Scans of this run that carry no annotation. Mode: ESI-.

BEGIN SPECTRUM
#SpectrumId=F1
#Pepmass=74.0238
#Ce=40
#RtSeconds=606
M/Z	RelativeIntensity
74.0238	1.000
72.0171	0.070
56.0129	0.058
55.0098	0.016
72.0082	0.015
END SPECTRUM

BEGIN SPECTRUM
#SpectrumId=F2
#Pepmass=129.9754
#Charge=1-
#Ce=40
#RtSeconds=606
M/Z	RelativeIntensity
61.9880	1.000
87.0454	0.075
99.9263	0.061
102.0467	0.055
128.0349	0.046
END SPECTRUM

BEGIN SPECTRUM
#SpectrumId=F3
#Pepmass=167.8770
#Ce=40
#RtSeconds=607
M/Z	RelativeIntensity
167.8771	1.000
68.9957	0.317
97.0664	0.296
153.0064	0.158
125.0608	0.126
97.0301	0.123
122.9750	0.097
95.0511	0.089
100.9614	0.087
79.9186	0.070
END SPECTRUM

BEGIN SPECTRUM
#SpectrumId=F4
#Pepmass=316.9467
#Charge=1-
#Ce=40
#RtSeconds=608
M/Z	RelativeIntensity
112.9857	1.000
61.9882	0.061
END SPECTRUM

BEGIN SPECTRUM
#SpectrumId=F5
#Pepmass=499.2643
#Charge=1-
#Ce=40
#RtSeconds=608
M/Z	RelativeIntensity
298.3047	1.000
297.3009	0.758
299.3080	0.696
78.9590	0.427
296.2981	0.343
59.0135	0.164
140.0111	0.143
295.2925	0.085
214.0475	0.077
142.0177	0.076
303.2311	0.052
END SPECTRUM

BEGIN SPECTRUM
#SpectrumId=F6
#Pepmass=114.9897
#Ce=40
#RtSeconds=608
M/Z	RelativeIntensity
68.9955	1.000
112.9856	0.063
END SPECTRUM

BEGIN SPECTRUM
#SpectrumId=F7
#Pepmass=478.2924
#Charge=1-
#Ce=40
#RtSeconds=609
M/Z	RelativeIntensity
281.2476	1.000
282.2509	0.695
283.2542	0.202
78.9590	0.096
140.0115	0.062
280.2349	0.055
196.0376	0.043
279.2328	0.041
END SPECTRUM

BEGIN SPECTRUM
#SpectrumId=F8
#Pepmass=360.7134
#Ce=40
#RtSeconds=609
M/Z	RelativeIntensity
126.9047	1.000
360.7146	0.148
112.9856	0.086
END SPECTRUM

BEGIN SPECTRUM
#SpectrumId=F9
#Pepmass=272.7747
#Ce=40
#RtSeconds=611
M/Z	RelativeIntensity
126.9046	1.000
270.7770	0.207
272.7751	0.187
END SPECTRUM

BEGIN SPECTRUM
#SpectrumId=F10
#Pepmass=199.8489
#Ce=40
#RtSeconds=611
M/Z	RelativeIntensity
57.9753	1.000
103.9769	0.105
139.1122	0.087
61.9882	0.065
59.0135	0.045
END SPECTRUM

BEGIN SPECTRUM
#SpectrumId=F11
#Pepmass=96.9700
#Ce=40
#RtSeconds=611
M/Z	RelativeIntensity
78.9590	1.000
96.9699	0.204
END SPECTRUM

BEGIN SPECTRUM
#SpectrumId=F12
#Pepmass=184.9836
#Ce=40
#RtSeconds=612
M/Z	RelativeIntensity
118.9921	1.000
112.9856	0.876
68.9955	0.754
184.9835	0.101
END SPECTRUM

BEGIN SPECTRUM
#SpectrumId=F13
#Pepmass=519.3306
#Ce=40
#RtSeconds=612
M/Z	RelativeIntensity
112.9857	1.000
78.9591	0.437
61.0203	0.279
142.0181	0.188
219.0648	0.046
156.0058	0.040
END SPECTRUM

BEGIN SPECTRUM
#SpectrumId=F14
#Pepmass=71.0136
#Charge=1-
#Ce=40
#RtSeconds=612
M/Z	RelativeIntensity
71.0137	1.000
68.9949	0.032
53.0029	0.029
68.9986	0.014
54.0062	0.007
END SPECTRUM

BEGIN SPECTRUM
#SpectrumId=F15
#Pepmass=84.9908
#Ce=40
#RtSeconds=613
M/Z	RelativeIntensity
84.9907	1.000
82.9543	0.637
83.0251	0.538
END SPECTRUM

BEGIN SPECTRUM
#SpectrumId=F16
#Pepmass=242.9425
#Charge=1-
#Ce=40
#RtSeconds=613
M/Z	RelativeIntensity
146.9608	1.000
174.9556	0.197
118.9662	0.064
END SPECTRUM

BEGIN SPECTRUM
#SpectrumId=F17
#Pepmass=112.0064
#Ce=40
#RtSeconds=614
M/Z	RelativeIntensity
68.9955	1.000
END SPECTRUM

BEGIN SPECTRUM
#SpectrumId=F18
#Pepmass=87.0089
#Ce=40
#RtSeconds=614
M/Z	RelativeIntensity
87.0091	1.000
69.6504	0.134
50.5229	0.123
55.3250	0.114
66.1254	0.112
END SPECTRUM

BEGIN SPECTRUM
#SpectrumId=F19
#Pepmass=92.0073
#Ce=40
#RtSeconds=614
M/Z	RelativeIntensity
82.7975	1.000
76.3027	0.927
END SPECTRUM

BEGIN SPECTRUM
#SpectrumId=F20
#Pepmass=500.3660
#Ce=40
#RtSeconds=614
M/Z	RelativeIntensity
299.3080	1.000
298.3045	0.869
297.3009	0.598
78.9591	0.523
68.9955	0.254
59.0135	0.241
112.9856	0.237
140.0115	0.198
296.2962	0.115
214.0483	0.104
196.0374	0.100
142.0179	0.100
304.2342	0.079
152.9949	0.072
302.2188	0.067
303.2285	0.041
END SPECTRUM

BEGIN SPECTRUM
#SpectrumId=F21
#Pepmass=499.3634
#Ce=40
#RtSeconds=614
M/Z	RelativeIntensity
298.3047	1.000
299.3083	0.812
297.3009	0.692
78.9591	0.523
296.2965	0.287
112.9856	0.272
59.0135	0.264
68.9955	0.243
140.0115	0.229
142.0183	0.128
214.0478	0.103
303.2284	0.078
196.0369	0.072
302.2196	0.066
152.9951	0.063
219.0645	0.061
END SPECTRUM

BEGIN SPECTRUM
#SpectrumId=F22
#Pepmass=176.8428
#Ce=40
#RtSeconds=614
M/Z	RelativeIntensity
176.8427	1.000
146.9608	0.669
118.9660	0.359
147.9634	0.032
END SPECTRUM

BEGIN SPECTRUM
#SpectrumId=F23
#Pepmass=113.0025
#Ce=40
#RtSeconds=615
M/Z	RelativeIntensity
68.9955	1.000
END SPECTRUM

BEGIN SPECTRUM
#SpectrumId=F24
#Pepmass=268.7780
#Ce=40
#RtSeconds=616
M/Z	RelativeIntensity
126.9047	1.000
268.7781	0.218
END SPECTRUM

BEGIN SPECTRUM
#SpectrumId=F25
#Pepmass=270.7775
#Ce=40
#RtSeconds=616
M/Z	RelativeIntensity
126.9047	1.000
270.7770	0.280
268.7789	0.064
END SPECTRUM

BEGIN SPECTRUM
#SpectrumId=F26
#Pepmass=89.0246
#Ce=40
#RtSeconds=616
M/Z	RelativeIntensity
89.0246	1.000
87.0091	0.052
79.1929	0.040
52.7353	0.031
51.9607	0.030
END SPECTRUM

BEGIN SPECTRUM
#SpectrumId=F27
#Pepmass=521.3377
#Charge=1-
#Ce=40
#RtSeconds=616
M/Z	RelativeIntensity
112.9857	1.000
78.9590	0.953
61.0202	0.684
142.0180	0.500
219.0651	0.309
152.9951	0.169
156.0056	0.154
319.2772	0.136
60.0170	0.133
321.2888	0.085
218.0613	0.079
201.0539	0.076
141.0144	0.069
276.2920	0.049
275.2861	0.049
200.0511	0.049
274.2829	0.046
END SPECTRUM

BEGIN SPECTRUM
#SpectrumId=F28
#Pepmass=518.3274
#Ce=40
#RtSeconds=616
M/Z	RelativeIntensity
78.9590	1.000
61.0202	0.538
142.0178	0.421
60.0170	0.199
141.0147	0.106
218.0613	0.091
156.0059	0.091
152.9952	0.086
219.0648	0.086
68.9956	0.066
112.9853	0.060
273.2794	0.059
59.0138	0.055
93.8980	0.054
83.0191	0.053
205.9798	0.053
144.1463	0.048
237.0207	0.048
END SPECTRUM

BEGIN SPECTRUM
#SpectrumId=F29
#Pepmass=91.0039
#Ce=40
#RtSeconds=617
M/Z	RelativeIntensity
89.0247	1.000
50.8090	0.101
70.1787	0.096
54.3015	0.093
50.7988	0.089
END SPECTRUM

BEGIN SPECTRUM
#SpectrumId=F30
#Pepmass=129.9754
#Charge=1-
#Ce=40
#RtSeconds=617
M/Z	RelativeIntensity
61.9880	1.000
99.9264	0.060
87.0454	0.058
102.0467	0.046
END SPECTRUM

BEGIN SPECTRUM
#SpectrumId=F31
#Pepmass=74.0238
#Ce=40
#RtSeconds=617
M/Z	RelativeIntensity
74.0238	1.000
72.0171	0.071
56.0130	0.060
72.0081	0.021
55.0095	0.006
END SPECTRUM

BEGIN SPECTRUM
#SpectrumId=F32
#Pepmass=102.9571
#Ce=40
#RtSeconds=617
M/Z	RelativeIntensity
100.9612	1.000
99.9262	0.379
61.9880	0.271
57.0343	0.083
74.0240	0.065
59.0136	0.046
END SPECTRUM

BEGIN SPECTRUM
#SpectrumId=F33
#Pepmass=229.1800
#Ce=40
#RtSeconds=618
M/Z	RelativeIntensity
112.9856	1.000
59.0135	0.301
68.9955	0.198
END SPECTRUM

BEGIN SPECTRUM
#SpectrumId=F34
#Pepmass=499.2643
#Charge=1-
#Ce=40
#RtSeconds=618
M/Z	RelativeIntensity
298.3045	1.000
299.3082	0.844
297.3007	0.815
78.9591	0.668
296.2938	0.451
140.0118	0.232
59.0135	0.222
214.0475	0.142
303.2296	0.119
112.9857	0.106
295.2889	0.097
196.0376	0.095
152.9953	0.088
142.0182	0.084
END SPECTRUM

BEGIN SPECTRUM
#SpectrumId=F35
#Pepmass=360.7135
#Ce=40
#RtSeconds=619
M/Z	RelativeIntensity
126.9047	1.000
360.7133	0.165
END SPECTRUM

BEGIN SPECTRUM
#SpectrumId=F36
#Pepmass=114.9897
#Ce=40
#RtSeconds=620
M/Z	RelativeIntensity
68.9955	1.000
112.9856	0.057
END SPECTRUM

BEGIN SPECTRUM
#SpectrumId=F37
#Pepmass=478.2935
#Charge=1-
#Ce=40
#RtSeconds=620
M/Z	RelativeIntensity
281.2477	1.000
282.2510	0.722
280.2358	0.184
78.9591	0.171
283.2542	0.152
279.2321	0.134
140.0114	0.071
152.9953	0.052
196.0375	0.040
END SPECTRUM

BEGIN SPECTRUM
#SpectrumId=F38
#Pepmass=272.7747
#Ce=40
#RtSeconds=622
M/Z	RelativeIntensity
126.9047	1.000
270.7773	0.246
272.7752	0.152
END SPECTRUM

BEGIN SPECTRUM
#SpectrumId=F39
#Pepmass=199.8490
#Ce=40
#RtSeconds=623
M/Z	RelativeIntensity
57.9753	1.000
139.1125	0.098
68.9956	0.054
199.8487	0.052
103.9773	0.049
END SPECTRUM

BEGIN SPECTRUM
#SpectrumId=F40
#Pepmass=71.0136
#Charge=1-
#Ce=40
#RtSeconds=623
M/Z	RelativeIntensity
71.0136	1.000
68.9952	0.048
53.0028	0.037
68.9987	0.006
END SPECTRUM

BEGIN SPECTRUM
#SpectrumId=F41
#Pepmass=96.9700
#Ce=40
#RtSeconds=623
M/Z	RelativeIntensity
78.9590	1.000
96.9700	0.205
END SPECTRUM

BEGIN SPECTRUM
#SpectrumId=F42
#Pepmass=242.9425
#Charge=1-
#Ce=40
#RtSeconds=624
M/Z	RelativeIntensity
146.9608	1.000
174.9555	0.222
118.9658	0.071
59.0137	0.050
END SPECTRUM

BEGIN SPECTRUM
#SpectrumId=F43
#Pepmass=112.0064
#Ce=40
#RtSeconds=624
M/Z	RelativeIntensity
68.9955	1.000
END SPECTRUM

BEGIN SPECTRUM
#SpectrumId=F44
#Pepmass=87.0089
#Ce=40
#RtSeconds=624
M/Z	RelativeIntensity
87.0088	1.000
73.7316	0.082
66.8527	0.078
51.1824	0.073
59.6301	0.064
END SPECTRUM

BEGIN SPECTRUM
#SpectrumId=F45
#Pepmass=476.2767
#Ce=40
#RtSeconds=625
M/Z	RelativeIntensity
281.2473	1.000
279.2319	0.832
280.2355	0.661
78.9590	0.263
112.9857	0.077
140.0121	0.073
END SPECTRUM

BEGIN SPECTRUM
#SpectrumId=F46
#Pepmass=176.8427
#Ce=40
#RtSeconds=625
M/Z	RelativeIntensity
176.8428	1.000
146.9608	0.652
118.9659	0.335
END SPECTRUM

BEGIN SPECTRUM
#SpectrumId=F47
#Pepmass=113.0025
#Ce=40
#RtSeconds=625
M/Z	RelativeIntensity
68.9955	1.000
END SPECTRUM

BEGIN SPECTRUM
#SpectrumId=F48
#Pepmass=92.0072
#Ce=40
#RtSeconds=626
M/Z	RelativeIntensity
67.1921	1.000
70.9803	0.991
82.1853	0.985
58.5258	0.909
56.7865	0.890
74.8755	0.884
58.1860	0.870
51.0096	0.837
52.7106	0.795
END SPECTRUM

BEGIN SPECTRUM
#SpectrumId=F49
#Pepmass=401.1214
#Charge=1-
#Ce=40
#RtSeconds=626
M/Z	RelativeIntensity
265.1472	1.000
96.9605	0.291
112.9860	0.223
266.1501	0.188
68.9957	0.060
165.9789	0.048
61.9884	0.044
END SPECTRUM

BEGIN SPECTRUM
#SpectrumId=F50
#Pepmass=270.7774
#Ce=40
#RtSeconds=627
M/Z	RelativeIntensity
126.9047	1.000
270.7770	0.294
268.7781	0.074
END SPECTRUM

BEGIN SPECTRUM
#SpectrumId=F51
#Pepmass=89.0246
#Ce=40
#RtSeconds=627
M/Z	RelativeIntensity
89.0247	1.000
50.4028	0.027
57.2494	0.025
END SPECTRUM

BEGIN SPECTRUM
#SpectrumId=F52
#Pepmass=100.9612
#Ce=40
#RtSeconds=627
M/Z	RelativeIntensity
100.9613	1.000
61.9882	0.077
98.9724	0.071
78.9658	0.031
99.0093	0.027
72.0171	0.013
END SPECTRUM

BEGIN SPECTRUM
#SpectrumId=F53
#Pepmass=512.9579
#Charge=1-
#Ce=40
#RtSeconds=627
M/Z	RelativeIntensity
174.9558	1.000
78.9592	0.815
168.9886	0.792
96.9700	0.576
118.9923	0.542
312.3198	0.325
311.3160	0.219
112.9855	0.181
68.9958	0.176
104.9258	0.141
146.9588	0.140
152.9966	0.137
99.0470	0.131
58.0200	0.129
END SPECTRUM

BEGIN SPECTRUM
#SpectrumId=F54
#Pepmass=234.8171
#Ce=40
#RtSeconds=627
M/Z	RelativeIntensity
126.9047	1.000
233.1537	0.637
234.8181	0.288
103.9208	0.095
87.9253	0.053
195.2175	0.041
117.9202	0.041
END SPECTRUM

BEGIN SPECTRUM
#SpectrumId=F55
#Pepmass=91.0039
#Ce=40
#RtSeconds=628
M/Z	RelativeIntensity
89.0245	1.000
82.1968	0.110
67.1242	0.103
65.7622	0.100
69.0480	0.096
55.9423	0.096
END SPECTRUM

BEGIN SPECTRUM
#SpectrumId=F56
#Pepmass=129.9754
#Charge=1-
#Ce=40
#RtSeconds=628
M/Z	RelativeIntensity
61.9881	1.000
87.0453	0.094
99.9264	0.048
102.0471	0.042
END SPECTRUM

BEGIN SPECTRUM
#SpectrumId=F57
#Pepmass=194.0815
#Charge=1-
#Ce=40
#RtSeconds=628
M/Z	RelativeIntensity
194.0816	1.000
126.9047	0.083
181.0016	0.043
192.1104	0.035
90.9336	0.015
164.0844	0.009
130.9917	0.008
92.9292	0.008
END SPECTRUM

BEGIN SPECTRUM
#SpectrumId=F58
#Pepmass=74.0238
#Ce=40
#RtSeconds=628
M/Z	RelativeIntensity
74.0238	1.000
72.0170	0.078
56.0129	0.052
72.0081	0.021
55.0096	0.009
END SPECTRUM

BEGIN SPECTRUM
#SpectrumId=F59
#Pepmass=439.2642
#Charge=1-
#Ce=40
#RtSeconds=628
M/Z	RelativeIntensity
241.2165	1.000
242.2201	0.925
78.9590	0.689
243.2229	0.283
152.9956	0.258
61.9881	0.119
140.0112	0.077
68.9956	0.069
242.1958	0.060
96.9604	0.054
112.9855	0.044
156.0054	0.044
END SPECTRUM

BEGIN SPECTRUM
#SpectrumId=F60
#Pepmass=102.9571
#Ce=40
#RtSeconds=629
M/Z	RelativeIntensity
100.9613	1.000
99.9262	0.514
61.9880	0.278
74.0241	0.089
58.0289	0.060
100.9263	0.059
57.0342	0.056
101.0249	0.047
END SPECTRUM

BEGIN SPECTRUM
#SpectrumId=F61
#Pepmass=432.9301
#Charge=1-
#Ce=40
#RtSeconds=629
M/Z	RelativeIntensity
112.9855	1.000
68.9957	0.878
102.8698	0.274
412.4319	0.270
254.8381	0.220
147.0838	0.218
78.9588	0.211
85.0288	0.209
END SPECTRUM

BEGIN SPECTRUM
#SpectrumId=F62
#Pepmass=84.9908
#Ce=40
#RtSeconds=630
M/Z	RelativeIntensity
84.9909	1.000
82.9541	0.486
83.0249	0.334
END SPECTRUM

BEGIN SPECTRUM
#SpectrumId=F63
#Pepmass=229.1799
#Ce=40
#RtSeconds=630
M/Z	RelativeIntensity
112.9856	1.000
59.0135	0.250
68.9954	0.204
END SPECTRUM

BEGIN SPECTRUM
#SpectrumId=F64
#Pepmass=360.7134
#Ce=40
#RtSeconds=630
M/Z	RelativeIntensity
126.9047	1.000
360.7147	0.198
193.1597	0.126
61.9882	0.063
END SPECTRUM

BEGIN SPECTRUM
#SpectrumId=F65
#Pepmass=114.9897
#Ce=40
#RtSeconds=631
M/Z	RelativeIntensity
68.9955	1.000
112.9856	0.059
END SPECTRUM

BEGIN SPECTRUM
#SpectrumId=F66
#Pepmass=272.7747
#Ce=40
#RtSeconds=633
M/Z	RelativeIntensity
126.9047	1.000
272.7750	0.213
270.7765	0.212
END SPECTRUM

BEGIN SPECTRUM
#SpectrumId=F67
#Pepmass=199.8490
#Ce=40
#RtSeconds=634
M/Z	RelativeIntensity
57.9753	1.000
139.1123	0.078
103.9771	0.067
61.9882	0.056
59.0135	0.042
END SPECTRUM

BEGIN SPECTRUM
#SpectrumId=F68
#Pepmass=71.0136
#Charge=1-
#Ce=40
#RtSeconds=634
M/Z	RelativeIntensity
71.0136	1.000
68.9950	0.042
53.0029	0.021
68.9985	0.010
54.0061	0.006
69.0092	0.005
END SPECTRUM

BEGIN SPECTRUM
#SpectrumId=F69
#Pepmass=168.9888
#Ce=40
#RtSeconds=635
M/Z	RelativeIntensity
125.0604	1.000
97.0668	0.929
153.0060	0.900
100.9681	0.800
125.0964	0.733
168.9899	0.674
100.9617	0.659
71.0501	0.524
END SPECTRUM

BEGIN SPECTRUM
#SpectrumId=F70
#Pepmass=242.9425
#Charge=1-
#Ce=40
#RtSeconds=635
M/Z	RelativeIntensity
146.9608	1.000
174.9556	0.221
59.0136	0.108
118.9660	0.069
END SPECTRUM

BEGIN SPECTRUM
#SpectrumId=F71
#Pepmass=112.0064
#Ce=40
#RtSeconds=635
M/Z	RelativeIntensity
68.9955	1.000
END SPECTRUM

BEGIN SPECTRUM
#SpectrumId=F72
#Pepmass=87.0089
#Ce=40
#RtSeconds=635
M/Z	RelativeIntensity
87.0091	1.000
59.0133	0.116
61.3022	0.112
60.8717	0.110
56.6652	0.109
52.6743	0.106
58.8130	0.103
END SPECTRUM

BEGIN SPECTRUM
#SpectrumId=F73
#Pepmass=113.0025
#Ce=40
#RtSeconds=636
M/Z	RelativeIntensity
68.9955	1.000
END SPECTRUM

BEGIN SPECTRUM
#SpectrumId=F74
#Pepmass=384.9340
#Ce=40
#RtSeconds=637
M/Z	RelativeIntensity
112.9857	1.000
61.9882	0.092
68.9957	0.041
END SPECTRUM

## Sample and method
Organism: Caenorhabditis elegans
Sample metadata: treatment: heat shock; fraction: 4-4.5 min; method: negative mode; fractionation: fraction 4-4.5 min
Study: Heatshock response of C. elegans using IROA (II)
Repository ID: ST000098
